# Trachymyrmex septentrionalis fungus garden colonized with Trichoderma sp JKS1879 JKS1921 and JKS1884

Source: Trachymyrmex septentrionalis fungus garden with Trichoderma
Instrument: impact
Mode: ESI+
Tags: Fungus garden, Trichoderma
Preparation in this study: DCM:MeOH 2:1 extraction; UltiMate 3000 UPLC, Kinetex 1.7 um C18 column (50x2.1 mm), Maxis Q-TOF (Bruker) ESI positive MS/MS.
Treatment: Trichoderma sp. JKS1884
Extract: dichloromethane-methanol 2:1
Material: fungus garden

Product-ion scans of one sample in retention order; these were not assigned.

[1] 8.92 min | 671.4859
-----
* (139.0402,22)
* (207.1003,130)
* (208.1013,24)
* (209.1154,29)
* (223.1317,25)
* (263.1232,66)
* (264.1252,25)
* (335.1436,24)
* (335.2187,56)
* (337.2739,81)
* (359.2577,33)
* (391.2062,25)
* (416.2509,59)
* (417.2573,22)
* (418.2722,29)
* (431.2736,40)
* (432.2785,22)
* (500.3441,28)
* (542.3519,24)
* (542.3932,33)
* (543.3650,1000)
* (544.3682,350)
* (545.3737,49)
* (583.3942,66)
* (584.3961,36)
* (653.4716,23)
* (654.4782,23)
* (671.4866,48)
-----

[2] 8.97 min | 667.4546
-----
* (133.1061,44)
* (159.1150,45)
* (209.1172,83)
* (211.0596,58)
* (333.2026,1000)
* (334.2059,209)
* (335.2556,112)
* (336.2645,49)
* (337.2707,88)
* (357.2457,49)
* (369.3171,45)
* (389.2310,368)
* (416.2502,85)
* (429.2583,96)
* (430.2659,71)
* (443.2777,53)
* (485.3145,44)
* (499.3410,48)
* (541.3514,133)
* (543.3710,60)
* (555.3623,52)
* (567.3685,44)
* (581.3788,164)
* (582.3899,62)
* (622.0329,47)
* (664.7421,78)
* (665.4722,60)
* (667.4563,700)
-----

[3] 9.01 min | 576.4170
-----
* (119.0865,27)
* (123.1198,22)
* (173.0967,21)
* (177.1766,20)
* (233.1534,21)
* (251.0437,96)
* (270.3237,34)
* (283.2847,23)
* (295.2921,26)
* (307.1074,491)
* (308.1104,83)
* (309.1184,23)
* (363.1711,1000)
* (364.1750,261)
* (365.1755,30)
* (415.3578,21)
* (419.2330,315)
* (420.2411,100)
* (475.2975,99)
* (476.2886,26)
* (520.3461,25)
* (574.4578,24)
-----

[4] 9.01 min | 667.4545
-----
* (115.0924,138)
* (121.1092,82)
* (234.1468,102)
* (243.2090,73)
* (261.2210,87)
* (262.1423,99)
* (266.2473,70)
* (277.2087,74)
* (333.2010,1000)
* (334.2057,156)
* (335.2602,87)
* (369.3161,88)
* (380.2071,92)
* (389.2220,239)
* (396.2339,96)
* (416.2554,130)
* (429.2584,128)
* (440.2272,128)
* (543.3674,89)
* (552.3497,428)
* (553.3623,147)
* (581.3741,88)
* (622.0248,107)
* (664.4747,325)
* (664.7239,79)
* (665.4837,267)
* (665.5671,70)
* (667.4484,332)
-----

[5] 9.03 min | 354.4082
-----
* (102.0961,6)
* (116.1107,5)
* (352.3552,5)
* (354.4076,1000)
-----

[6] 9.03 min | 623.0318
-----
* (245.9349,41)
* (269.9355,44)
* (287.9480,50)
* (289.9444,66)
* (290.9301,48)
* (291.9383,37)
* (329.9585,36)
* (331.9521,79)
* (333.9483,47)
* (351.9597,91)
* (353.9531,47)
* (393.9689,234)
* (395.9639,41)
* (413.9739,130)
* (415.9731,119)
* (455.9880,201)
* (457.9811,57)
* (475.9932,205)
* (477.9882,435)
* (478.9905,47)
* (540.0068,1000)
* (541.0080,144)
* (558.0164,350)
* (620.7030,118)
* (623.0323,993)
-----

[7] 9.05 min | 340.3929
-----
* (95.0907,8)
* (109.1072,5)
* (110.1016,15)
* (124.1154,7)
* (138.1284,6)
* (256.2613,13)
* (270.2794,13)
* (271.2718,7)
* (282.3153,10)
* (300.2943,7)
* (320.3321,50)
* (321.3353,14)
* (338.3404,251)
* (340.3926,1000)
-----

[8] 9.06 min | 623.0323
-----
* (269.9375,40)
* (287.9468,54)
* (289.9422,70)
* (331.9524,110)
* (349.9601,41)
* (351.9588,104)
* (353.9557,42)
* (354.9420,38)
* (373.9643,39)
* (393.9715,218)
* (395.9674,38)
* (413.9757,149)
* (415.9714,135)
* (416.9547,49)
* (455.9861,189)
* (457.9847,63)
* (475.9926,204)
* (477.9885,374)
* (478.9879,44)
* (540.0054,1000)
* (541.0059,114)
* (558.0151,312)
* (559.0167,39)
* (620.7052,77)
* (623.0323,971)
-----

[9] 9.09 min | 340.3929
-----
* (95.0895,8)
* (96.0877,11)
* (110.1003,11)
* (296.3235,7)
* (320.3304,19)
* (321.3342,13)
* (338.3397,136)
* (340.3923,1000)
-----

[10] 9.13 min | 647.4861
-----
* (177.0905,760)
* (193.1216,208)
* (211.0591,193)
* (223.1305,107)
* (247.1315,105)
* (265.1782,138)
* (276.2332,111)
* (277.2184,73)
* (286.1470,123)
* (303.1553,98)
* (304.1591,82)
* (309.2045,116)
* (313.2723,186)
* (335.2201,97)
* (337.2307,145)
* (351.2563,69)
* (378.2235,138)
* (391.2468,97)
* (406.2183,95)
* (407.2757,193)
* (469.3451,60)
* (518.3896,125)
* (531.4068,60)
* (559.3976,1000)
* (560.3992,421)
* (629.4788,124)
* (630.4777,81)
* (647.4771,174)
-----

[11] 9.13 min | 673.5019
-----
* (109.1031,96)
* (125.1056,57)
* (151.1161,75)
* (155.1087,47)
* (177.0864,87)
* (193.1177,44)
* (195.1407,44)
* (207.0967,245)
* (263.1277,96)
* (277.2208,91)
* (307.1465,43)
* (313.2780,112)
* (319.2245,82)
* (337.2351,47)
* (337.2844,79)
* (338.2750,55)
* (351.2600,53)
* (418.2750,125)
* (431.2384,58)
* (431.2740,107)
* (435.2269,48)
* (507.4041,53)
* (543.3669,1000)
* (544.3685,375)
* (545.3740,65)
* (585.4055,44)
* (655.4922,60)
* (673.5001,177)
-----

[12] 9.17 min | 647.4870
-----
* (190.1243,318)
* (198.0512,126)
* (209.1166,198)
* (211.0596,202)
* (223.1291,127)
* (245.1180,197)
* (247.1296,167)
* (277.2170,122)
* (286.1431,607)
* (287.1429,146)
* (304.1549,307)
* (313.2726,220)
* (322.1660,223)
* (335.2185,177)
* (335.2540,187)
* (378.2271,525)
* (379.2278,159)
* (391.2470,155)
* (406.2224,220)
* (407.2215,133)
* (407.2748,506)
* (408.2833,129)
* (421.2852,162)
* (518.3958,479)
* (519.3661,265)
* (559.3973,1000)
* (560.3972,473)
* (647.4832,281)
-----

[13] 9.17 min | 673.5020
-----
* (109.1035,87)
* (139.0381,89)
* (209.1172,189)
* (211.0591,124)
* (223.1303,87)
* (247.1307,143)
* (277.2151,85)
* (303.1551,134)
* (322.1773,121)
* (335.2180,193)
* (339.2869,233)
* (361.2685,155)
* (391.2406,161)
* (420.2814,154)
* (433.2917,417)
* (434.2920,98)
* (447.3037,157)
* (475.3426,88)
* (489.3522,163)
* (533.3760,99)
* (543.3656,248)
* (544.4082,413)
* (545.4041,178)
* (585.4109,1000)
* (586.4127,386)
* (655.4857,187)
* (656.4896,152)
* (673.4940,273)
-----

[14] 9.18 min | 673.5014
-----
* (153.0538,179)
* (209.1172,340)
* (211.0620,218)
* (223.1306,224)
* (247.1324,162)
* (263.1619,132)
* (277.2166,169)
* (303.1539,123)
* (317.2091,133)
* (322.1706,157)
* (335.1822,232)
* (335.2159,161)
* (339.2845,175)
* (361.2654,211)
* (391.2472,167)
* (420.2791,149)
* (433.2928,857)
* (434.2931,231)
* (447.3059,185)
* (489.3493,230)
* (533.3789,161)
* (543.3681,237)
* (544.4120,406)
* (545.4211,174)
* (585.4128,1000)
* (586.4155,406)
* (655.4893,182)
* (673.5009,326)
-----

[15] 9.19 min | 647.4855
-----
* (190.1259,70)
* (191.1299,24)
* (207.1008,97)
* (245.1192,40)
* (263.1266,126)
* (276.1598,24)
* (286.1431,114)
* (287.1430,24)
* (304.1527,80)
* (313.2698,67)
* (314.2837,25)
* (322.1655,77)
* (335.1443,24)
* (335.2520,28)
* (350.1573,35)
* (360.2139,26)
* (378.2265,74)
* (406.2194,28)
* (407.2774,34)
* (434.2918,41)
* (462.2827,36)
* (518.3971,33)
* (519.3642,1000)
* (520.3678,362)
* (521.3753,64)
* (559.3971,73)
* (629.4764,25)
* (647.4785,42)
-----

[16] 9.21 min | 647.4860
-----
* (190.1233,48)
* (207.1004,136)
* (211.0618,24)
* (245.1152,37)
* (263.1258,153)
* (264.1251,37)
* (286.1428,81)
* (304.1551,46)
* (313.2729,49)
* (322.1657,29)
* (335.1482,34)
* (335.2581,30)
* (350.1604,31)
* (378.2253,33)
* (407.2731,23)
* (449.3185,20)
* (519.3635,1000)
* (520.3651,299)
* (521.3694,52)
* (559.3998,42)
* (647.4823,32)
-----

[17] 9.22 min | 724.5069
-----
* (182.0835,159)
* (206.1904,107)
* (228.0874,222)
* (290.1371,151)
* (340.2163,166)
* (354.4034,248)
* (391.2729,125)
* (439.2138,176)
* (442.2809,115)
* (465.3432,117)
* (493.2479,211)
* (495.2648,206)
* (511.2612,707)
* (512.2719,224)
* (549.3124,640)
* (550.3157,127)
* (551.3291,163)
* (567.3234,1000)
* (568.3270,261)
* (605.3789,364)
* (606.3768,188)
* (607.3844,195)
* (623.3920,747)
* (624.3920,244)
* (661.4415,494)
* (662.4356,245)
* (679.4473,645)
* (680.4599,297)
-----

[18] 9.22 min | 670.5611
-----
* (135.1218,49)
* (207.1022,79)
* (209.1088,40)
* (211.0596,70)
* (223.1337,40)
* (253.1083,29)
* (259.2135,25)
* (261.2213,56)
* (263.1239,93)
* (265.2571,38)
* (275.2057,34)
* (313.2781,46)
* (331.1904,28)
* (335.1499,52)
* (335.2637,76)
* (339.2863,229)
* (391.2042,42)
* (433.2982,41)
* (473.2706,26)
* (493.3915,48)
* (543.3638,61)
* (545.3812,1000)
* (546.3786,242)
* (573.4850,26)
* (585.4085,61)
* (614.3901,26)
* (622.0385,47)
* (655.4888,30)
-----

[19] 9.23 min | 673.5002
-----
* (109.1053,26)
* (181.0875,28)
* (207.0993,147)
* (209.1182,40)
* (211.0583,60)
* (253.1072,21)
* (261.2197,21)
* (263.1266,120)
* (267.1295,25)
* (335.1443,30)
* (340.2936,29)
* (349.1633,26)
* (361.2735,29)
* (391.2051,66)
* (391.2440,34)
* (433.2953,41)
* (489.3604,23)
* (503.3580,22)
* (543.3589,40)
* (544.3716,29)
* (545.3257,28)
* (545.3802,1000)
* (546.3867,270)
* (547.3877,50)
* (585.3998,26)
* (585.4327,38)
* (671.3855,120)
* (673.4994,48)
-----

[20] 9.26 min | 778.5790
-----
* (109.1071,8)
* (163.1526,9)
* (166.1100,7)
* (177.1297,6)
* (179.1453,10)
* (184.0746,137)
* (185.1372,7)
* (203.0545,8)
* (279.1266,7)
* (299.0842,8)
* (311.1757,7)
* (333.2000,10)
* (341.3015,6)
* (348.2872,14)
* (433.2967,15)
* (434.3032,10)
* (435.3103,8)
* (492.3143,6)
* (496.3187,7)
* (505.3268,7)
* (506.3430,7)
* (521.4047,9)
* (689.4267,14)
* (690.4432,7)
* (706.6479,7)
* (707.6287,13)
* (743.5193,10)
* (778.5811,1000)
-----

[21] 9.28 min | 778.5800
-----
* (121.1056,22)
* (123.0842,23)
* (123.1194,49)
* (137.1027,24)
* (137.1394,30)
* (161.1403,28)
* (173.1373,24)
* (184.0737,483)
* (211.1708,22)
* (215.1438,23)
* (239.2364,34)
* (245.2005,31)
* (245.2226,24)
* (283.2672,24)
* (293.1900,33)
* (354.4117,22)
* (365.2263,24)
* (393.2782,23)
* (432.2252,25)
* (433.3026,58)
* (493.3318,24)
* (522.3932,27)
* (551.4952,30)
* (617.4095,29)
* (689.4426,27)
* (707.6326,35)
* (708.6205,35)
* (778.5800,1000)
-----

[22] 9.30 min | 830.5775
-----
* (124.0896,17)
* (241.1433,19)
* (242.1511,44)
* (243.1383,27)
* (260.1649,27)
* (270.1531,35)
* (288.1618,52)
* (304.1598,28)
* (306.1678,49)
* (307.1537,23)
* (316.1501,44)
* (332.1490,30)
* (334.1653,181)
* (335.1665,45)
* (352.1730,115)
* (353.1878,24)
* (580.4168,20)
* (656.4153,17)
* (658.4316,82)
* (659.4307,31)
* (710.5325,24)
* (768.5455,22)
* (770.5517,196)
* (771.5536,90)
* (772.5429,18)
* (772.5972,18)
* (828.5533,55)
* (830.5755,1000)
-----

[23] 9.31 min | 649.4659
-----
* (121.0704,23)
* (139.0787,40)
* (167.0714,29)
* (169.0902,20)
* (185.0800,30)
* (193.0518,21)
* (195.0665,32)
* (211.0618,39)
* (213.0775,410)
* (214.0799,42)
* (231.0876,28)
* (263.1300,29)
* (294.1341,60)
* (304.1578,22)
* (406.2250,20)
* (423.1938,31)
* (425.2165,51)
* (477.3136,45)
* (519.3627,44)
* (535.3259,116)
* (536.3243,33)
* (537.3376,168)
* (538.3438,64)
* (559.4045,24)
* (589.4457,85)
* (590.4401,39)
* (647.4501,322)
* (649.4641,1000)
-----

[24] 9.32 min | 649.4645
-----
* (149.0627,37)
* (167.0714,53)
* (177.0603,49)
* (185.0836,56)
* (193.0550,20)
* (195.0676,90)
* (211.0670,32)
* (213.0768,660)
* (214.0840,57)
* (215.0833,21)
* (231.0893,56)
* (304.1590,17)
* (305.1715,38)
* (365.1910,43)
* (423.2007,72)
* (425.2154,19)
* (475.2965,19)
* (477.3192,88)
* (478.3181,58)
* (519.3627,38)
* (535.3230,111)
* (536.3293,54)
* (537.3412,147)
* (538.3531,42)
* (589.4446,231)
* (590.4476,59)
* (647.4509,328)
* (649.4644,1000)
-----

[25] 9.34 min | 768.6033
-----
* (184.0728,121)
* (210.0793,144)
* (236.1508,562)
* (237.1564,93)
* (244.1315,113)
* (290.1355,148)
* (306.1358,92)
* (308.1499,1000)
* (309.1501,139)
* (312.1386,98)
* (326.1572,81)
* (377.3211,81)
* (382.2225,190)
* (424.2710,193)
* (456.3665,112)
* (472.3604,77)
* (474.3766,793)
* (475.3809,223)
* (494.3456,92)
* (496.3577,80)
* (512.3544,216)
* (554.4069,122)
* (666.5341,240)
* (680.5111,84)
* (734.5962,398)
* (735.5967,266)
* (750.5930,425)
* (751.5927,303)
-----

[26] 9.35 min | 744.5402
-----
* (184.0732,27)
* (216.1385,43)
* (234.1513,27)
* (244.1317,43)
* (262.1427,33)
* (280.1528,46)
* (288.1203,22)
* (290.1373,69)
* (305.1703,58)
* (306.1357,23)
* (308.1471,213)
* (309.1512,50)
* (324.1432,25)
* (460.2747,65)
* (520.2866,22)
* (570.3759,38)
* (572.3947,122)
* (573.3967,40)
* (605.5545,101)
* (606.5588,26)
* (632.4142,98)
* (633.4158,40)
* (682.5019,19)
* (684.5172,256)
* (685.5182,93)
* (686.5266,26)
* (742.5305,106)
* (744.5380,1000)
-----

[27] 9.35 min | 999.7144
-----
* (265.1426,177)
* (281.1352,193)
* (321.1675,148)
* (335.2196,229)
* (353.1615,147)
* (375.2479,164)
* (405.2664,147)
* (433.2531,167)
* (445.2571,143)
* (477.2804,164)
* (499.3361,164)
* (505.2810,148)
* (517.3484,164)
* (557.3185,157)
* (605.3654,189)
* (613.3759,151)
* (627.3930,139)
* (629.3652,183)
* (669.3952,158)
* (727.4907,135)
* (739.4740,156)
* (781.4775,167)
* (781.5231,140)
* (823.5303,239)
* (893.6198,365)
* (911.6248,1000)
* (912.6262,387)
* (999.7130,527)
-----

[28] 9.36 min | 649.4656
-----
* (138.0308,87)
* (139.0380,63)
* (155.0331,80)
* (194.1319,70)
* (198.0523,163)
* (211.0599,1000)
* (212.0635,194)
* (213.0756,299)
* (223.1306,90)
* (267.1563,74)
* (286.1459,72)
* (295.1456,107)
* (309.1657,68)
* (363.1659,126)
* (407.2712,135)
* (423.2003,77)
* (474.2941,133)
* (475.3007,269)
* (476.3100,103)
* (519.3610,78)
* (535.3286,370)
* (536.3300,81)
* (537.3450,72)
* (587.4250,218)
* (588.4318,132)
* (589.4413,178)
* (647.4468,802)
* (649.4570,483)
-----

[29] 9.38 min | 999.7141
-----
* (335.2205,404)
* (389.2355,263)
* (445.2581,444)
* (557.3499,369)
* (605.3754,280)
* (629.3714,789)
* (630.3699,331)
* (669.4011,732)
* (670.3992,269)
* (685.4609,370)
* (699.4482,291)
* (717.4539,262)
* (739.4709,422)
* (740.4871,318)
* (757.4870,655)
* (758.4978,280)
* (781.4975,750)
* (782.4879,354)
* (783.5018,399)
* (823.5423,358)
* (851.5700,418)
* (852.5632,280)
* (869.5786,305)
* (871.5954,378)
* (893.6221,282)
* (911.6288,1000)
* (912.6318,792)
* (999.7099,631)
-----

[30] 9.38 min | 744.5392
-----
* (151.1182,21)
* (184.0740,37)
* (216.1313,31)
* (234.1521,24)
* (244.1331,30)
* (251.0926,263)
* (252.0931,45)
* (253.1093,25)
* (262.1451,64)
* (264.2702,23)
* (267.2683,32)
* (269.1008,51)
* (280.1546,39)
* (290.1427,31)
* (308.1508,150)
* (309.1574,37)
* (460.2587,25)
* (572.3998,57)
* (573.4083,21)
* (605.5482,116)
* (606.5586,42)
* (632.4197,108)
* (633.4279,25)
* (682.5006,26)
* (684.5203,136)
* (685.5172,55)
* (742.5284,104)
* (744.5393,1000)
-----

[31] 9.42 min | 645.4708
-----
* (139.0405,103)
* (198.0507,77)
* (209.1168,151)
* (211.0597,304)
* (223.1310,87)
* (313.2754,575)
* (314.2748,198)
* (333.2034,819)
* (334.2079,223)
* (335.2586,120)
* (337.2787,134)
* (389.2310,522)
* (390.2292,167)
* (407.2746,314)
* (408.2796,101)
* (463.3390,133)
* (477.3566,188)
* (519.3618,242)
* (533.3849,95)
* (535.3027,94)
* (545.3799,148)
* (559.3956,363)
* (560.4052,145)
* (575.5012,105)
* (587.4240,99)
* (631.4952,96)
* (643.4522,122)
* (645.4724,1000)
-----

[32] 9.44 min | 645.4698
-----
* (109.1076,38)
* (139.0393,52)
* (153.0563,43)
* (207.1020,48)
* (211.0591,92)
* (239.2366,46)
* (245.2265,46)
* (263.1260,112)
* (263.2357,48)
* (313.2715,441)
* (314.2732,53)
* (333.2044,695)
* (334.2036,156)
* (335.2483,40)
* (337.2742,117)
* (389.2289,221)
* (390.2240,57)
* (407.2719,120)
* (449.3254,35)
* (467.3769,42)
* (519.3662,1000)
* (533.3745,38)
* (559.3973,78)
* (560.3939,37)
* (575.4995,39)
* (631.4904,46)
* (642.5480,48)
* (645.4700,397)
-----

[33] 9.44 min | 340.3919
-----
* (111.1192,10)
* (154.1599,10)
* (195.1730,10)
* (266.2831,10)
* (296.1599,9)
* (308.3392,15)
* (322.3459,56)
* (323.3434,18)
* (337.7655,10)
* (338.3372,26)
* (340.3923,1000)
-----

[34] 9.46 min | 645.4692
-----
* (139.0403,56)
* (153.0538,62)
* (198.0513,66)
* (207.0999,79)
* (209.1155,46)
* (211.0596,108)
* (223.1334,57)
* (263.1249,93)
* (313.2727,430)
* (314.2790,64)
* (333.2036,1000)
* (334.2061,206)
* (335.2540,67)
* (337.2708,126)
* (389.2288,489)
* (390.2316,97)
* (407.2766,189)
* (449.3225,60)
* (463.3352,56)
* (477.3532,43)
* (519.3646,881)
* (533.3784,55)
* (545.3828,68)
* (559.3954,224)
* (560.4027,70)
* (575.5063,42)
* (642.5381,69)
* (645.4710,848)
-----

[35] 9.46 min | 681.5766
-----
* (109.1068,92)
* (115.0910,118)
* (123.1197,100)
* (125.1003,222)
* (133.1082,60)
* (168.1098,102)
* (190.1242,167)
* (192.1395,286)
* (193.1199,85)
* (236.1294,149)
* (243.1602,103)
* (262.1077,59)
* (264.1223,1000)
* (265.1279,146)
* (267.1583,68)
* (275.1986,62)
* (280.1231,104)
* (282.1373,312)
* (282.2768,74)
* (283.1327,79)
* (313.2731,189)
* (314.2892,87)
* (481.3785,64)
* (505.3876,60)
* (678.7089,60)
* (679.4570,100)
* (679.7119,113)
* (681.5770,117)
-----

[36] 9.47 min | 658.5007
-----
* (95.0877,11)
* (99.0768,8)
* (101.0676,8)
* (107.0941,11)
* (125.0763,8)
* (131.0958,9)
* (149.1251,10)
* (181.0879,8)
* (189.1662,10)
* (227.0941,12)
* (228.1381,9)
* (283.1358,10)
* (307.2677,8)
* (322.1269,19)
* (405.2761,8)
* (416.2361,27)
* (432.2346,25)
* (434.2508,135)
* (435.2509,28)
* (544.3579,27)
* (545.3603,12)
* (546.2915,20)
* (546.3759,360)
* (547.3826,86)
* (548.3931,9)
* (655.4896,12)
* (656.4813,68)
* (658.5018,1000)
-----

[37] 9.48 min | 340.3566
-----
* (95.0869,6)
* (97.1051,12)
* (98.1028,14)
* (109.1052,13)
* (168.1775,7)
* (186.1872,6)
* (322.3454,142)
* (323.3484,31)
* (338.3531,6)
* (340.3561,1000)
-----

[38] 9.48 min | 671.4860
-----
* (109.1074,43)
* (121.1058,39)
* (135.1195,49)
* (207.0972,83)
* (209.1137,143)
* (211.0595,92)
* (263.1189,90)
* (265.2512,38)
* (333.2028,1000)
* (334.2066,333)
* (335.1810,66)
* (337.1974,43)
* (337.2701,158)
* (339.2884,376)
* (340.2915,50)
* (353.2652,58)
* (361.2758,72)
* (389.2296,412)
* (390.2306,92)
* (420.2852,59)
* (433.2924,246)
* (503.3806,43)
* (533.3817,42)
* (545.3805,851)
* (559.3965,64)
* (585.4073,165)
* (586.4136,86)
* (671.4880,771)
-----

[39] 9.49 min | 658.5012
-----
* (137.0997,12)
* (145.0969,9)
* (153.0954,10)
* (187.1046,12)
* (219.1698,14)
* (225.0741,32)
* (227.0938,26)
* (239.0930,11)
* (265.1284,9)
* (302.0981,10)
* (304.1080,15)
* (319.2187,13)
* (320.2331,10)
* (322.1244,12)
* (388.2384,13)
* (416.2409,35)
* (417.2441,11)
* (432.2272,25)
* (433.2319,11)
* (434.2492,115)
* (435.2599,14)
* (544.3715,25)
* (546.3752,279)
* (547.3786,89)
* (548.3894,14)
* (655.5295,13)
* (656.4917,40)
* (658.5004,1000)
-----

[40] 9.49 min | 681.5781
-----
* (109.1056,214)
* (110.1089,88)
* (115.0891,191)
* (121.1057,103)
* (125.1019,156)
* (173.1207,114)
* (179.1381,100)
* (190.1254,109)
* (191.1819,84)
* (192.1382,253)
* (207.0615,110)
* (217.1933,98)
* (225.0740,103)
* (249.1109,91)
* (252.2631,146)
* (264.1245,1000)
* (264.2602,102)
* (265.1241,202)
* (265.2532,169)
* (267.1624,131)
* (282.1319,521)
* (282.2762,374)
* (300.2886,135)
* (313.2752,89)
* (352.2842,97)
* (394.2745,102)
* (667.6398,92)
* (679.7181,105)
-----

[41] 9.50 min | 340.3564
-----
* (95.0931,18)
* (97.1096,40)
* (98.1021,34)
* (102.0959,8)
* (109.1109,8)
* (111.1205,8)
* (112.0889,7)
* (112.1190,15)
* (126.1336,21)
* (128.1463,7)
* (140.1107,8)
* (140.1519,10)
* (149.1365,8)
* (182.1877,8)
* (223.2028,7)
* (224.2386,8)
* (238.2156,7)
* (242.2373,7)
* (270.2761,7)
* (294.3229,19)
* (297.3362,7)
* (298.3192,7)
* (322.3440,156)
* (323.3497,42)
* (338.2638,8)
* (338.3346,8)
* (338.3689,11)
* (340.3550,1000)
-----

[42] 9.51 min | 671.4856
-----
* (139.0397,59)
* (139.1141,52)
* (163.1440,60)
* (165.0959,105)
* (177.1242,65)
* (211.0575,77)
* (215.1779,53)
* (221.0830,53)
* (223.1383,59)
* (253.1073,65)
* (263.1333,86)
* (333.2037,1000)
* (334.2070,128)
* (335.1892,53)
* (337.2767,71)
* (339.2869,328)
* (340.2881,119)
* (341.3040,56)
* (389.2308,234)
* (433.2958,119)
* (533.3608,58)
* (545.3787,372)
* (559.4068,81)
* (571.3906,102)
* (572.3918,52)
* (585.3998,104)
* (587.4487,67)
* (671.4819,604)
-----

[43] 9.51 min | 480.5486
-----
* (107.0833,6)
* (125.1005,6)
* (177.0513,5)
* (187.1407,6)
* (196.1712,7)
* (200.2323,9)
* (226.2178,5)
* (228.2704,17)
* (229.2822,6)
* (256.2972,18)
* (261.1843,8)
* (284.3346,8)
* (310.3200,7)
* (310.3492,23)
* (311.3569,12)
* (326.3757,11)
* (328.3571,129)
* (329.3598,20)
* (338.3732,7)
* (339.3900,6)
* (340.3990,6)
* (341.3936,7)
* (354.4167,7)
* (356.3849,15)
* (438.2966,5)
* (443.8372,6)
* (478.5253,10)
* (480.5485,1000)
-----

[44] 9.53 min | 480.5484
-----
* (95.0881,6)
* (123.1198,6)
* (137.1339,7)
* (175.1493,9)
* (181.1157,6)
* (225.1198,7)
* (228.2744,14)
* (240.2630,7)
* (244.2633,9)
* (254.2812,7)
* (256.3025,30)
* (257.3100,8)
* (282.3158,7)
* (284.2763,7)
* (284.3284,9)
* (285.3432,7)
* (287.1404,6)
* (310.3532,24)
* (312.3522,6)
* (328.3069,6)
* (328.3572,161)
* (329.3549,30)
* (338.3702,11)
* (352.3963,9)
* (357.3996,18)
* (451.2746,6)
* (478.5368,13)
* (480.5472,1000)
-----

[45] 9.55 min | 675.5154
-----
* (165.0921,42)
* (177.0902,1000)
* (178.0902,92)
* (181.1250,40)
* (193.1213,314)
* (194.1250,60)
* (198.0504,55)
* (209.1159,42)
* (211.0565,70)
* (263.1618,33)
* (265.1778,241)
* (266.1783,77)
* (303.1560,33)
* (335.2154,64)
* (337.2332,382)
* (338.2388,43)
* (353.2612,45)
* (409.2928,43)
* (425.3235,49)
* (435.3040,65)
* (449.3188,34)
* (497.3794,82)
* (545.3924,41)
* (546.4249,76)
* (547.4191,33)
* (587.4225,180)
* (588.4305,61)
* (675.5115,82)
-----

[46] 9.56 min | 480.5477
-----
* (121.1021,11)
* (123.1138,6)
* (138.1389,6)
* (201.2401,5)
* (228.2664,18)
* (256.3010,47)
* (257.3030,7)
* (284.3203,8)
* (285.3296,6)
* (310.3443,17)
* (311.3488,7)
* (312.2975,9)
* (328.3546,152)
* (329.3598,40)
* (340.3958,7)
* (352.4019,6)
* (356.3963,24)
* (462.4240,5)
* (478.3120,5)
* (478.5169,10)
* (478.5364,11)
* (480.5485,1000)
-----

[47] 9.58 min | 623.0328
-----
* (204.9750,53)
* (248.9801,43)
* (269.9377,55)
* (287.9476,51)
* (289.9408,86)
* (290.9250,66)
* (291.9416,52)
* (300.3286,107)
* (331.9537,144)
* (351.9644,99)
* (353.9581,43)
* (373.9705,55)
* (391.9711,52)
* (393.9701,233)
* (413.9752,172)
* (415.9728,187)
* (455.9856,196)
* (457.9850,77)
* (475.9933,250)
* (477.9901,422)
* (478.9898,65)
* (495.2699,48)
* (540.0065,1000)
* (541.0112,132)
* (558.0175,297)
* (604.6306,43)
* (620.7081,205)
* (623.0322,903)
-----

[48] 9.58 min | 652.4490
-----
* (116.0782,40)
* (249.1634,42)
* (263.1242,59)
* (313.2659,42)
* (337.2757,56)
* (339.2818,76)
* (372.3249,39)
* (383.1420,68)
* (417.3350,45)
* (439.2014,387)
* (440.2090,156)
* (495.2647,1000)
* (496.2703,368)
* (497.2672,66)
* (519.3644,150)
* (520.3705,144)
* (551.3297,464)
* (552.3245,270)
* (553.3409,93)
* (607.3899,212)
* (607.5651,40)
* (608.3870,164)
* (648.7411,41)
* (649.4629,72)
* (649.7404,79)
* (650.4728,57)
* (650.6714,68)
* (650.7081,82)
-----

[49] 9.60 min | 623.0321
-----
* (269.9332,48)
* (287.9516,62)
* (289.9438,90)
* (300.3271,86)
* (329.9586,61)
* (331.9533,148)
* (333.9495,63)
* (349.9722,52)
* (351.9633,99)
* (353.9618,77)
* (373.9643,51)
* (391.9698,48)
* (393.9700,311)
* (395.9699,49)
* (413.9773,171)
* (415.9702,125)
* (455.9857,211)
* (457.9829,44)
* (475.9978,209)
* (476.9938,44)
* (477.9873,443)
* (478.9858,58)
* (540.0048,978)
* (541.0063,95)
* (558.0172,399)
* (559.0276,46)
* (620.7048,235)
* (623.0313,1000)
-----

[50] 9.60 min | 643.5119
-----
* (109.1078,34)
* (177.0897,1000)
* (178.0921,115)
* (191.1035,33)
* (193.1211,680)
* (194.1237,115)
* (209.1527,29)
* (265.1770,59)
* (337.2329,466)
* (338.2405,107)
* (353.2668,29)
* (355.2401,28)
* (389.2270,23)
* (497.3780,127)
* (498.3800,67)
-----

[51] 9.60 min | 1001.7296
-----
* (240.0614,169)
* (253.0684,198)
* (333.1979,153)
* (349.2384,186)
* (405.2207,188)
* (419.2417,150)
* (433.2241,179)
* (440.2533,192)
* (505.2779,268)
* (577.3618,157)
* (599.3499,229)
* (605.3603,165)
* (629.3683,414)
* (630.3777,260)
* (687.4731,261)
* (699.4477,251)
* (700.4545,166)
* (717.4628,203)
* (741.4891,192)
* (759.5085,199)
* (783.5109,443)
* (784.5109,176)
* (853.5913,206)
* (871.5944,309)
* (872.5887,247)
* (913.6410,1000)
* (914.6529,384)
* (1001.7319,693)
-----
